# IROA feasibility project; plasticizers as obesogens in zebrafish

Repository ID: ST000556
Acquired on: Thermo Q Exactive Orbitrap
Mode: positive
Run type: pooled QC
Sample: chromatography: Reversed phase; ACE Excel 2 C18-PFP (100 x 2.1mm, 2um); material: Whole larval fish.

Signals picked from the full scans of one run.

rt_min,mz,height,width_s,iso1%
1.59,79.520,9.0e4,7,-
1.59,102.535,8.0e4,4,-
1.59,104.523,5.2e4,1,-
1.59,102.021,3.2e4,1,-
1.60,90.977,8.7e4,62,-
1.60,82.537,1.1e5,13,-
1.62,116.966,9.7e4,65,-
1.63,154.941,3.5e4,63,-
1.64,90.020,6.4e4,64,-
1.65,141.978,1.1e5,65,-
1.65,120.981,7.1e4,29,-
1.66,130.017,5.2e4,64,-
1.66,146.029,4.9e4,54,-
1.66,99.003,4.2e4,24,-
1.68,88.076,1.4e5,22,-
1.70,404.090,8.6e4,4,-
1.70,444.094,3.7e4,4,-
1.70,201.020,3.3e4,4,-
1.71,405.085,2.7e5,4,-
1.71,449.003,2.1e5,4,16
1.71,427.100,1.9e5,3,14
1.71,432.054,1.8e5,4,14
1.71,410.072,1.7e5,4,15
1.71,375.036,1.6e5,3,14
1.71,236.056,6.7e4,3,-
1.71,446.965,5.5e4,4,22
1.71,448.007,5.1e4,4,-
1.71,461.043,4.8e4,3,-
1.71,219.030,4.7e4,3,16
1.71,426.102,4.5e4,4,-
1.71,374.040,4.4e4,3,-
1.71,439.139,3.5e4,3,-
1.71,472.020,3.5e4,4,-
1.71,436.013,3.4e4,4,-
1.71,430.992,1.6e5,4,16
1.71,437.011,1.4e5,3,15
1.71,415.028,1.3e5,4,14
1.71,409.077,4.9e4,3,-
1.71,238.092,4.7e4,3,-
1.71,429.996,4.5e4,4,-
